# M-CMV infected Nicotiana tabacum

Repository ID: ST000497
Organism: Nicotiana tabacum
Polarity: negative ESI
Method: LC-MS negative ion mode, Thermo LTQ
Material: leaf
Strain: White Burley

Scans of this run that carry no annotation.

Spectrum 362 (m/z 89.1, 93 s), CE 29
strong (>30%): 88.7
medium (5-30%): 87.8

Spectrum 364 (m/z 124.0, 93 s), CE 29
strong (>30%): 61.7 79.7
medium (5-30%): 104.9 123.8
weak (<5%): 78.4

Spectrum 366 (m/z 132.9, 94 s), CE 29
strong (>30%): 132.9
weak (<5%): 114.8

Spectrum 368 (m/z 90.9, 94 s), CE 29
strong (>30%): 90.7
weak (<5%): 71.9 76.1 76.9 89.1

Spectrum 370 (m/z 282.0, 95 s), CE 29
strong (>30%): 149.8
weak (<5%): 132.8 150.9

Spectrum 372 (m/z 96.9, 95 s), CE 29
strong (>30%): 96.8
weak (<5%): 52.7 60.9

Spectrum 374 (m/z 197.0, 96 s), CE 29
strong (>30%): 61.7
weak (<5%): 151.0

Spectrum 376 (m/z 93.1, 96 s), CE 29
strong (>30%): 92.8
weak (<5%): 61.0 62.0 72.9

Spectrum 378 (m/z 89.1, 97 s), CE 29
strong (>30%): 88.7
medium (5-30%): 87.7

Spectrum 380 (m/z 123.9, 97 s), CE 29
strong (>30%): 61.7 79.6
medium (5-30%): 123.8
weak (<5%): 104.7

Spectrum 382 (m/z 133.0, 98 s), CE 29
strong (>30%): 132.9
weak (<5%): 114.9

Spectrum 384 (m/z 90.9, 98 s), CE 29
strong (>30%): 90.7
weak (<5%): 71.9 75.9 76.9 88.9

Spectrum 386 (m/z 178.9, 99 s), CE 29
strong (>30%): 133.0 134.8 160.7
medium (5-30%): 88.9 118.9 134.2 142.9
weak (<5%): 86.8 100.8 112.9 148.8 150.9 179.0

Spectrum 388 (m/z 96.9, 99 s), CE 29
strong (>30%): 96.7
weak (<5%): 52.7

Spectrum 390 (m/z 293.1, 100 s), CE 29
strong (>30%): 130.9
medium (5-30%): 100.9 118.8 131.9
weak (<5%): 88.9 113.0 138.9 173.0 178.8

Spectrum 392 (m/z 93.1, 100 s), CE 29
strong (>30%): 93.0
medium (5-30%): 92.3

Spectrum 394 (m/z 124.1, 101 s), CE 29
strong (>30%): 61.8 79.6
medium (5-30%): 123.8
weak (<5%): 103.9 104.9

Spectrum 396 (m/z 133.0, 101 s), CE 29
strong (>30%): 132.9
weak (<5%): 114.8

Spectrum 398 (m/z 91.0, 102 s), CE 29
strong (>30%): 90.8
weak (<5%): 70.9

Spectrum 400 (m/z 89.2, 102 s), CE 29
strong (>30%): 88.8
medium (5-30%): 87.8

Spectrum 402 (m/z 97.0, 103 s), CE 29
strong (>30%): 96.6
weak (<5%): 52.8

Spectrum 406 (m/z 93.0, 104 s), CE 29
strong (>30%): 92.7
weak (<5%): 71.9

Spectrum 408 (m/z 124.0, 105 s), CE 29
strong (>30%): 61.6 79.7
medium (5-30%): 79.1 123.9
weak (<5%): 104.0 104.9

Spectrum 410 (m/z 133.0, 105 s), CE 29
strong (>30%): 132.8
weak (<5%): 114.8

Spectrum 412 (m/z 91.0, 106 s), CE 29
strong (>30%): 90.7
weak (<5%): 70.9 74.9 77.0 88.9

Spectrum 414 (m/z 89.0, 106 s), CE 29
strong (>30%): 88.8
medium (5-30%): 87.8

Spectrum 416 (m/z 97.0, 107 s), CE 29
strong (>30%): 96.7
weak (<5%): 52.7

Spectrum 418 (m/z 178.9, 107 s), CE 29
strong (>30%): 133.0 134.7 160.9
medium (5-30%): 88.9 118.8 131.0 143.0 148.9 158.9
weak (<5%): 86.8 100.8 106.8 112.9 116.1 116.8 120.9 130.2 179.1

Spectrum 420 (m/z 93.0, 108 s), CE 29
strong (>30%): 92.8
weak (<5%): 72.9

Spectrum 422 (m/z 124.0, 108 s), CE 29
strong (>30%): 61.8 79.5
medium (5-30%): 123.9
weak (<5%): 91.5 104.8

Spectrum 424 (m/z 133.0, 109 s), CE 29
strong (>30%): 132.8
weak (<5%): 114.9

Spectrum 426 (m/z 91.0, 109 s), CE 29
strong (>30%): 90.8
medium (5-30%): 89.9

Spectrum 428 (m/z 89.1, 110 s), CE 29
strong (>30%): 88.7
weak (<5%): 74.8

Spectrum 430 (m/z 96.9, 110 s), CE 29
strong (>30%): 96.7
weak (<5%): 52.7

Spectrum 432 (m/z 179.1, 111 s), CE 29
strong (>30%): 134.7 160.9
medium (5-30%): 88.8 106.7 112.7 118.9 130.9 132.9 142.9 148.9
weak (<5%): 86.9 100.8 125.0 135.7 140.8 149.9 158.9 178.9

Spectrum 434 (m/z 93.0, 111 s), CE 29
strong (>30%): 92.8
medium (5-30%): 91.8

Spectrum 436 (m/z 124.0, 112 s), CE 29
strong (>30%): 61.8 79.5
medium (5-30%): 123.8
weak (<5%): 104.8

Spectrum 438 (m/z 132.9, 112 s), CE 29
strong (>30%): 133.0
weak (<5%): 114.8

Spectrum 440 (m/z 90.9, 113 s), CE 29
strong (>30%): 90.7
weak (<5%): 60.0 71.0 71.9

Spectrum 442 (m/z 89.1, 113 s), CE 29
strong (>30%): 88.7
medium (5-30%): 87.9

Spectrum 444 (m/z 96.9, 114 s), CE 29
strong (>30%): 96.7
weak (<5%): 52.7

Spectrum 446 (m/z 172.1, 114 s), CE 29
strong (>30%): 152.9 153.8 172.0
weak (<5%): 72.8 155.0

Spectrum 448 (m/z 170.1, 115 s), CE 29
strong (>30%): 152.1 153.0 170.0
weak (<5%): 71.9 154.0

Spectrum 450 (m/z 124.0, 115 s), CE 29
strong (>30%): 61.7 79.6
medium (5-30%): 123.8
weak (<5%): 103.8 104.9

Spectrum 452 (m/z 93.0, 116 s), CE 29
strong (>30%): 92.9
medium (5-30%): 92.0

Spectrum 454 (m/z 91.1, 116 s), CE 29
strong (>30%): 90.7
weak (<5%): 72.9 76.0

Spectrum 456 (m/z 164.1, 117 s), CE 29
strong (>30%): 146.9 163.9
weak (<5%): 71.8

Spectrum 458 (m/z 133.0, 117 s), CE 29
strong (>30%): 133.0
weak (<5%): 114.8

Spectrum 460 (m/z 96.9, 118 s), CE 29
strong (>30%): 96.7
weak (<5%): 52.7

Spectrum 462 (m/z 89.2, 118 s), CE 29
strong (>30%): 88.8
weak (<5%): 75.9

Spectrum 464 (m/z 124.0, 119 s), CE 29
strong (>30%): 61.8 79.5
medium (5-30%): 123.9
weak (<5%): 104.0 104.8

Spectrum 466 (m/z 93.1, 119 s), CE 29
strong (>30%): 92.9
medium (5-30%): 92.3

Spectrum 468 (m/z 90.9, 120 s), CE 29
strong (>30%): 90.7
weak (<5%): 75.9

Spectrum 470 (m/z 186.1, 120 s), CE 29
strong (>30%): 124.1 125.0 147.0 147.9 165.8 166.9 167.9
medium (5-30%): 90.8 91.8 92.7 115.8 121.9 122.8 135.0 140.7 142.9 149.0 186.0

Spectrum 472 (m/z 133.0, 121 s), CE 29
strong (>30%): 132.9
weak (<5%): 114.8

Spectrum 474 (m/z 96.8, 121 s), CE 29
strong (>30%): 96.7
weak (<5%): 52.7

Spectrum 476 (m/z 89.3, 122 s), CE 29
strong (>30%): 74.9

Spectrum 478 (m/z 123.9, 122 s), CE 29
strong (>30%): 61.8 79.8
medium (5-30%): 79.2 104.8 123.9

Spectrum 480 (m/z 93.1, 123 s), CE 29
strong (>30%): 92.8
medium (5-30%): 92.0

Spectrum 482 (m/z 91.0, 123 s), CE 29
strong (>30%): 90.8
weak (<5%): 60.9 72.0
